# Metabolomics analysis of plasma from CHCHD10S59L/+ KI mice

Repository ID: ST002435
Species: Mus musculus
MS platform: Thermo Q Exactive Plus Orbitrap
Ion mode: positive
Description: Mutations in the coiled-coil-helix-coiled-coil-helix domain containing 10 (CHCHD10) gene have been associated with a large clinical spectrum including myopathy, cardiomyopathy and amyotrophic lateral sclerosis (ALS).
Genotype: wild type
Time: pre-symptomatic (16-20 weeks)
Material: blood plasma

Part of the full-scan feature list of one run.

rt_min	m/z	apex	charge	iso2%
1.42	221.111	7.4e5	-	-
1.42	333.216	7.2e5	-	-
1.42	127.076	6.8e5	-	-
1.42	110.097	5.6e5	-	-
1.42	185.118	5.4e5	-	-
1.42	102.092	5.0e5	-	-
1.42	227.176	4.8e5	-	-
1.42	217.192	4.5e5	-	-
1.42	137.071	3.6e5	-	-
1.43	244.155	1.2e6	-	-
1.43	207.077	4.0e5	-	-
1.43	138.092	3.8e5	-	-
1.43	146.060	1.4e6	-	-
1.43	400.154	1.3e6	-	-
1.43	241.192	5.5e5	-	-
1.43	317.063	4.9e5	-	-
1.43	605.452	3.3e5	-	-
1.44	182.986	9.1e5	-	-
1.44	402.151	6.5e5	-	-
1.44	139.076	1.1e6	-	-
1.44	545.306	4.0e5	-	-
1.45	186.113	1.3e6	-	-
1.45	151.076	9.5e5	-	-
1.45	397.271	7.9e5	-	-
1.45	398.276	6.1e5	-	-
1.45	195.123	3.6e5	-	-
1.45	184.986	3.3e5	-	-
1.45	515.288	1.3e6	-	-
1.45	233.186	1.1e6	-	-
1.45	349.223	4.8e5	-	-
1.45	559.343	3.3e5	-	-
1.46	299.234	6.6e5	-	-
1.46	72.045	5.4e5	-	-
1.46	124.087	4.6e5	-	-
1.46	170.060	3.1e5	-	-
1.46	309.218	1.6e6	-	-
1.46	361.232	1.3e6	1	-
1.46	371.217	5.1e5	-	-
1.46	310.202	3.8e5	-	-
1.47	169.086	3.9e5	-	-
1.48	234.098	3.6e5	-	-
1.48	247.108	6.8e5	-	-
1.48	131.050	5.9e5	-	-
1.48	322.106	5.1e5	-	-
1.48	365.243	3.9e5	-	-
1.49	803.301	7.9e5	1	-
1.49	223.989	5.0e5	-	-
1.49	147.052	3.6e5	-	-
1.49	98.105	3.1e5	-	-
1.49	388.318	7.0e5	-	-
1.49	265.165	5.7e5	-	-
1.49	292.192	3.4e5	-	-
1.49	125.060	3.4e5	-	-
1.50	168.102	1.1e6	-	-
1.50	174.113	1.0e6	-	-
1.50	323.207	6.2e5	-	-
1.50	142.087	4.9e5	-	-
1.50	228.196	3.0e5	-	-
1.50	180.066	2.4e6	1	-
1.50	158.154	5.0e5	-	-
1.50	468.381	4.0e5	-	-
1.50	201.103	3.3e5	-	-
1.50	410.267	3.1e5	-	-
1.50	81.071	1.4e6	-	-
1.50	254.076	3.0e5	-	-
1.51	614.183	1.1e6	1	-
1.51	252.079	7.1e5	-	-
1.51	254.059	4.6e5	-	-
1.51	775.305	4.4e5	-	-
1.51	795.238	5.1e5	-	-
1.51	661.176	3.8e5	1	-
1.51	398.339	3.5e5	-	-
1.52	315.192	7.3e5	-	-
1.52	371.311	1.4e6	1	-
1.52	194.082	4.7e5	-	-
1.53	118.066	2.2e6	-	-
1.53	500.344	4.0e5	-	-
1.53	120.081	6.0e5	-	-
1.53	375.212	5.2e5	-	-
1.53	273.205	4.1e5	-	-
1.53	243.171	3.5e5	-	-
1.54	121.029	9.9e5	-	-
1.54	83.050	3.2e5	-	-
1.54	746.547	4.4e5	-	-
1.54	208.097	3.8e5	-	-
1.54	215.085	3.1e5	-	-
1.54	546.311	3.8e5	-	-
1.54	192.048	3.5e5	-	-
1.54	576.761	3.2e5	-	-
1.54	757.295	3.1e5	-	-
1.55	442.303	5.2e5	-	-
1.55	688.505	5.1e5	2	-
1.55	325.406	5.0e5	-	-
1.55	502.300	4.4e5	-	-
1.55	204.058	3.4e5	-	-
1.55	205.042	1.8e6	1	36
1.55	177.047	7.2e5	-	-
1.55	717.526	5.2e5	-	-
1.55	409.190	4.2e5	-	-
1.55	815.578	3.2e5	-	-
